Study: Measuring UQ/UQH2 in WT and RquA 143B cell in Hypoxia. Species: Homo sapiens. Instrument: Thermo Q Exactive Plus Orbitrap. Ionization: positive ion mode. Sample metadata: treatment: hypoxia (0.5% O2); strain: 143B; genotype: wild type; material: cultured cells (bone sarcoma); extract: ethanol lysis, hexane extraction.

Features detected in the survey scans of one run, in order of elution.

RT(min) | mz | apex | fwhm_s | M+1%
7.86 | 617.644 | 5.2e4 | 21 | -
7.89 | 804.563 | 4.2e4 | 11 | -
7.90 | 762.843 | 6.1e4 | 26 | 47
7.90 | 776.632 | 4.9e4 | 5 | -
7.90 | 850.536 | 4.2e4 | 29 | -
7.90 | 799.542 | 4.1e4 | 9 | -
7.90 | 813.616 | 4.4e4 | 38 | -
7.90 | 624.611 | 3.9e4 | 22 | -
7.90 | 722.492 | 3.7e4 | 5 | -
7.93 | 837.616 | 4.9e4 | 46 | -
7.93 | 857.753 | 3.8e4 | 15 | -
7.94 | 722.493 | 4.0e4 | 5 | -
7.94 | 774.876 | 4.0e4 | 11 | -
7.96 | 776.655 | 4.3e4 | 2 | -
7.97 | 776.632 | 4.2e4 | 1 | -
8.01 | 618.625 | 4.2e4 | 79 | -
8.02 | 722.493 | 3.6e4 | 1 | -
8.05 | 815.628 | 5.8e4 | 15 | -
8.05 | 804.564 | 4.6e4 | 12 | -
8.09 | 638.635 | 4.4e4 | 2 | -
8.10 | 722.491 | 3.9e4 | 3 | -
8.12 | 746.846 | 5.4e4 | 40 | -
8.13 | 628.627 | 1.5e5 | 57 | -
8.13 | 638.626 | 4.9e4 | 19 | -
8.13 | 791.532 | 4.7e4 | 15 | -
8.14 | 760.864 | 1.5e5 | 45 | -
8.14 | 815.625 | 5.4e4 | 3 | -
8.14 | 897.727 | 3.7e4 | 11 | -
8.15 | 629.634 | 6.9e4 | 13 | -
8.15 | 776.632 | 4.9e4 | 12 | -
8.15 | 774.853 | 4.6e4 | 4 | 60
8.15 | 617.644 | 4.3e4 | 10 | -
8.15 | 893.692 | 3.7e4 | 11 | -
8.16 | 776.653 | 4.8e4 | 3 | -
8.17 | 761.866 | 9.2e4 | 43 | -
8.17 | 722.493 | 3.6e4 | 3 | -
8.19 | 791.533 | 4.6e4 | 3 | -
8.19 | 841.772 | 4.1e4 | 10 | -
8.19 | 863.691 | 3.6e4 | 2 | -
8.20 | 813.621 | 4.2e4 | 30 | -
8.20 | 791.553 | 4.2e4 | 2 | -
8.23 | 863.678 | 4.4e4 | 32 | -
8.25 | 897.730 | 3.8e4 | 27 | -
8.28 | 813.627 | 3.7e4 | 1 | -
8.29 | 658.650 | 4.2e4 | 9 | -
8.31 | 638.628 | 4.3e4 | 19 | 44
8.34 | 617.634 | 3.9e4 | 2 | -
8.36 | 617.644 | 3.8e4 | 1 | -
8.40 | 629.636 | 6.2e4 | 10 | -
8.47 | 722.511 | 3.7e4 | 28 | -
8.48 | 893.705 | 4.2e4 | 7 | 45
8.49 | 776.655 | 5.8e4 | 18 | -
8.50 | 815.620 | 5.7e4 | 10 | -
8.50 | 776.632 | 5.0e4 | 1 | -
8.51 | 813.625 | 4.2e4 | 15 | -
8.51 | 776.655 | 5.6e4 | 10 | -
8.53 | 774.853 | 4.5e4 | 2 | -
8.54 | 822.648 | 5.6e4 | 49 | -
8.54 | 850.534 | 3.6e4 | 27 | -
8.55 | 791.554 | 4.9e4 | 2 | -
8.56 | 893.708 | 3.6e4 | 5 | -
8.56 | 658.649 | 5.0e4 | 52 | -
8.56 | 617.647 | 3.8e4 | 2 | -
8.57 | 638.627 | 4.4e4 | 7 | 43
8.58 | 774.877 | 4.5e4 | 2 | -
8.59 | 616.641 | 1.4e5 | 7 | 28
8.64 | 815.627 | 5.4e4 | 5 | -
8.64 | 863.687 | 3.6e4 | 1 | -
8.64 | 911.814 | 3.7e4 | 10 | 66
8.65 | 789.897 | 1.5e5 | 66 | -
8.68 | 790.894 | 4.8e4 | 62 | -
8.70 | 776.633 | 4.1e4 | 2 | -
8.71 | 776.655 | 4.9e4 | 1 | -
8.73 | 722.493 | 3.6e4 | 5 | -
8.73 | 813.626 | 4.2e4 | 8 | -
8.73 | 605.547 | 3.6e4 | 92 | -
8.75 | 616.641 | 1.6e5 | 37 | -
8.75 | 815.628 | 5.9e4 | 11 | -
8.75 | 774.854 | 5.4e4 | 15 | -
8.75 | 617.634 | 3.9e4 | 2 | -
8.77 | 775.860 | 4.1e4 | 25 | -
8.80 | 617.646 | 3.6e4 | 14 | -
8.80 | 863.676 | 4.0e4 | 19 | 60
8.80 | 850.538 | 3.8e4 | 12 | -
8.82 | 629.635 | 6.7e4 | 34 | -
8.83 | 628.630 | 1.4e5 | 2 | -
8.83 | 895.718 | 4.6e4 | 9 | -
8.84 | 790.544 | 1.1e5 | 3 | -
8.85 | 804.569 | 4.6e4 | 3 | -
8.85 | 722.512 | 3.9e4 | 6 | -
8.86 | 617.634 | 3.7e4 | 1 | -
8.88 | 815.634 | 5.0e4 | 2 | -
8.89 | 774.876 | 3.9e4 | 14 | -
8.90 | 628.627 | 1.3e5 | 9 | -
8.90 | 790.544 | 1.1e5 | 2 | -
8.90 | 815.622 | 5.7e4 | 1 | -
8.91 | 722.512 | 3.9e4 | 3 | -
8.93 | 638.631 | 4.5e4 | 22 | -
8.93 | 813.627 | 4.0e4 | 5 | -
8.93 | 799.542 | 3.7e4 | 11 | -
